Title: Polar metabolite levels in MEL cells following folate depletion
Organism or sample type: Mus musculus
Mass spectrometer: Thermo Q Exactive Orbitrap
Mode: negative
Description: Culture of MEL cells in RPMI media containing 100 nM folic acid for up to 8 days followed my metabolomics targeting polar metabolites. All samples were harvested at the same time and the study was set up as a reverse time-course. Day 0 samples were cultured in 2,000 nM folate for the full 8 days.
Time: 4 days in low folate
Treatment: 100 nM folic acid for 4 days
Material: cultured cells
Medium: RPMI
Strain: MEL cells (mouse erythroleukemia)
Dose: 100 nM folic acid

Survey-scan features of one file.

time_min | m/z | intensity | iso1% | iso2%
4.29 | 265.036 | 3.7e4 | - | -
4.29 | 220.029 | 3.0e4 | - | -
4.29 | 200.943 | 2.6e4 | - | -
4.32 | 103.040 | 9.5e4 | - | -
4.32 | 94.993 | 9.5e4 | - | -
4.32 | 191.029 | 3.5e4 | - | -
4.32 | 258.146 | 3.2e4 | - | -
4.32 | 257.925 | 3.2e4 | - | -
4.32 | 281.177 | 2.9e4 | - | -
4.32 | 111.057 | 2.6e4 | - | -
4.34 | 75.009 | 4.2e5 | - | -
4.34 | 125.901 | 4.3e4 | - | -
4.34 | 101.989 | 3.4e4 | - | -
4.34 | 211.016 | 2.7e4 | - | -
4.34 | 169.124 | 2.2e4 | - | -
4.37 | 189.035 | 4.7e5 | - | -
4.37 | 206.047 | 9.2e4 | - | -
4.37 | 259.964 | 6.5e4 | - | -
4.37 | 153.020 | 4.8e4 | - | -
4.37 | 197.959 | 4.5e4 | - | -
4.37 | 129.025 | 4.4e4 | - | -
4.37 | 218.115 | 3.3e4 | - | -
4.37 | 170.102 | 3.3e4 | - | -
4.37 | 339.328 | 3.2e4 | - | -
4.37 | 153.995 | 3.0e4 | - | -
4.37 | 141.067 | 2.7e4 | - | -
4.37 | 381.205 | 2.4e4 | - | -
4.39 | 136.020 | 4.6e5 | - | -
4.39 | 103.004 | 3.0e5 | - | -
4.39 | 219.015 | 8.0e4 | - | -
4.39 | 306.030 | 6.8e4 | - | -
4.39 | 262.068 | 5.3e4 | - | -
4.39 | 215.013 | 4.6e4 | - | -
4.39 | 341.197 | 3.8e4 | - | -
4.39 | 272.884 | 3.8e4 | - | -
4.39 | 371.976 | 3.5e4 | - | -
4.39 | 180.056 | 3.0e4 | - | -
4.39 | 241.182 | 2.8e4 | - | -
4.39 | 323.151 | 2.7e4 | - | -
4.39 | 297.918 | 2.7e4 | - | -
4.39 | 138.016 | 2.5e4 | - | -
4.39 | 159.030 | 2.4e4 | - | -
4.39 | 140.072 | 2.3e4 | - | -
4.39 | 177.093 | 2.2e4 | - | -
4.42 | 240.086 | 2.2e5 | - | -
4.42 | 73.030 | 2.0e5 | - | -
4.42 | 322.078 | 5.5e4 | - | -
4.42 | 218.093 | 4.5e4 | - | -
4.42 | 250.146 | 3.8e4 | - | -
4.42 | 242.104 | 2.4e4 | - | -
4.42 | 176.039 | 2.4e4 | - | -
4.44 | 200.174 | 4.0e4 | - | -
4.44 | 256.060 | 3.0e4 | - | -
4.44 | 139.052 | 2.9e4 | - | -
4.44 | 226.109 | 2.5e4 | - | -
4.44 | 254.081 | 2.3e4 | - | -
4.46 | 232.925 | 4.8e5 | - | -
4.46 | 83.014 | 1.7e5 | - | -
4.46 | 155.047 | 1.0e5 | - | -
4.46 | 233.925 | 7.9e4 | - | -
4.46 | 254.907 | 5.0e4 | - | -
4.46 | 244.100 | 4.9e4 | - | -
4.46 | 200.003 | 4.1e4 | - | -
4.46 | 220.179 | 3.4e4 | - | -
4.46 | 314.137 | 3.2e4 | - | -
4.46 | 261.150 | 3.1e4 | - | -
4.46 | 176.058 | 2.8e4 | - | -
4.46 | 201.114 | 2.8e4 | - | -
4.46 | 96.009 | 2.7e4 | - | -
4.46 | 126.056 | 2.5e4 | - | -
4.46 | 291.161 | 2.4e4 | - | -
4.46 | 385.095 | 2.3e4 | - | -
4.49 | 135.945 | 2.4e5 | - | -
4.49 | 296.101 | 1.3e5 | - | -
4.49 | 314.031 | 7.5e4 | - | -
4.49 | 392.121 | 5.4e4 | - | -
4.49 | 213.125 | 4.6e4 | - | -
4.49 | 265.063 | 2.8e4 | - | -
4.49 | 241.145 | 2.6e4 | - | -
4.49 | 195.140 | 2.6e4 | - | -
4.51 | 310.903 | 1.7e5 | - | -
4.51 | 370.870 | 1.1e5 | - | -
4.51 | 277.019 | 4.8e4 | - | -
4.51 | 231.049 | 4.2e4 | - | -
4.51 | 129.015 | 4.2e4 | - | -
4.51 | 99.020 | 4.1e4 | - | -
4.51 | 221.094 | 4.0e4 | - | -
4.54 | 460.332 | 3.3e4 | - | -
4.54 | 295.998 | 2.7e4 | - | -
4.54 | 390.092 | 2.6e4 | - | -
4.54 | 241.089 | 2.5e4 | - | -
4.56 | 168.053 | 2.5e5 | - | -
4.56 | 103.999 | 2.5e5 | - | -
4.56 | 220.108 | 7.1e4 | - | -
4.56 | 92.975 | 3.3e4 | - | -
4.56 | 213.114 | 2.3e4 | - | -
4.56 | 210.114 | 2.2e4 | - | -
4.59 | 99.009 | 4.6e5 | 7 | -
4.59 | 279.086 | 1.4e5 | - | -
4.59 | 358.065 | 1.3e5 | - | -
4.59 | 90.028 | 1.1e5 | - | -
4.59 | 182.992 | 1.0e5 | - | -
4.59 | 164.058 | 7.4e4 | - | -
4.59 | 177.041 | 6.7e4 | - | -
4.59 | 360.081 | 6.0e4 | - | -
4.59 | 162.013 | 5.8e4 | - | -
4.59 | 125.900 | 5.6e4 | - | -
4.59 | 501.181 | 4.5e4 | - | -
4.59 | 191.009 | 3.3e4 | - | -
4.59 | 279.125 | 3.1e4 | - | -
4.59 | 178.073 | 3.0e4 | - | -
4.59 | 267.144 | 2.5e4 | - | -
4.61 | 134.048 | 3.0e5 | - | -
4.61 | 149.046 | 1.6e5 | - | -
4.61 | 144.103 | 6.0e4 | - | -
4.61 | 455.161 | 4.1e4 | - | -
4.61 | 280.904 | 2.9e4 | - | -
4.61 | 139.938 | 2.6e4 | - | -
4.61 | 137.967 | 2.4e4 | - | -
4.63 | 96.978 | 4.6e5 | - | -
4.63 | 243.013 | 1.1e5 | - | -
4.63 | 139.002 | 6.5e4 | - | -
4.63 | 129.024 | 5.3e4 | - | -
4.63 | 185.013 | 4.9e4 | - | -
4.63 | 164.036 | 2.8e4 | - | -
4.63 | 529.213 | 2.7e4 | - | -
4.63 | 325.005 | 2.5e4 | - | -
4.63 | 153.093 | 2.2e4 | - | -
4.66 | 152.981 | 9.3e4 | - | -
4.66 | 178.994 | 4.3e4 | - | -
4.66 | 191.108 | 3.9e4 | - | -
4.66 | 146.083 | 3.9e4 | - | -
4.66 | 186.041 | 3.6e4 | - | -
4.66 | 199.135 | 3.6e4 | - | -
4.66 | 268.237 | 3.0e4 | - | -
4.66 | 157.012 | 2.6e4 | - | -
4.66 | 285.272 | 2.4e4 | - | -
4.68 | 71.014 | 4.9e5 | - | -
4.68 | 288.930 | 1.5e5 | - | -
4.68 | 389.018 | 8.5e4 | - | -
4.68 | 411.043 | 8.1e4 | - | -
4.68 | 515.197 | 4.7e4 | - | -
4.68 | 168.955 | 3.4e4 | - | -
4.68 | 129.031 | 3.0e4 | - | -
4.68 | 370.957 | 2.9e4 | - | -
4.68 | 82.030 | 2.8e4 | - | -
4.68 | 237.150 | 2.2e4 | - | -
4.68 | 193.087 | 2.1e4 | - | -
4.71 | 135.971 | 4.4e5 | - | -
4.71 | 210.987 | 1.7e5 | - | -
4.71 | 281.100 | 9.3e4 | - | -
4.71 | 250.979 | 7.9e4 | - | -
4.71 | 287.042 | 6.0e4 | - | -
4.71 | 395.048 | 4.6e4 | - | -
4.71 | 381.375 | 4.0e4 | - | -
4.71 | 159.103 | 3.7e4 | - | -
4.71 | 316.951 | 3.6e4 | - | -
4.71 | 255.088 | 3.6e4 | - | -
4.71 | 185.112 | 3.0e4 | - | -
4.71 | 74.033 | 2.7e4 | - | -
4.71 | 91.029 | 2.6e4 | - | -
4.71 | 297.172 | 2.5e4 | - | -
4.71 | 216.020 | 2.2e4 | - | -
4.71 | 212.166 | 2.2e4 | - | -
4.73 | 226.961 | 2.6e4 | - | -
4.73 | 145.087 | 2.5e4 | - | -
4.76 | 96.978 | 4.6e5 | - | -
4.76 | 110.976 | 1.0e5 | - | -
4.76 | 381.033 | 9.8e4 | - | -
4.76 | 196.011 | 5.1e4 | - | -
4.76 | 300.988 | 3.7e4 | - | -
4.76 | 160.970 | 3.4e4 | - | -
4.78 | 133.051 | 3.2e4 | - | -
4.78 | 311.151 | 3.1e4 | - | -
4.78 | 174.091 | 3.0e4 | - | -
4.78 | 244.131 | 2.4e4 | - | -
4.78 | 132.049 | 2.4e4 | - | -
4.78 | 219.102 | 2.2e4 | - | -
4.80 | 94.984 | 8.9e4 | - | -
4.80 | 301.142 | 5.2e4 | - | -
4.80 | 190.018 | 3.3e4 | - | -
4.80 | 323.151 | 3.0e4 | - | -
4.80 | 154.960 | 2.6e4 | - | -
4.83 | 101.025 | 2.8e5 | - | -
4.83 | 129.024 | 5.3e4 | - | -
4.83 | 215.093 | 3.4e4 | - | -
4.83 | 113.061 | 3.0e4 | - | -
4.83 | 832.613 | 2.7e4 | - | -
4.83 | 116.983 | 2.6e4 | - | -
4.83 | 129.039 | 2.6e4 | - | -
4.83 | 235.135 | 2.5e4 | - | -
4.83 | 241.109 | 2.1e4 | - | -
4.85 | 148.008 | 2.1e5 | - | -
4.85 | 147.046 | 1.1e5 | - | -
4.85 | 344.148 | 5.9e4 | - | -
4.85 | 197.082 | 4.1e4 | - | -
4.85 | 155.108 | 3.4e4 | - | -
4.85 | 107.934 | 3.0e4 | - | -
4.85 | 257.925 | 2.7e4 | - | -
4.85 | 140.072 | 2.6e4 | - | -
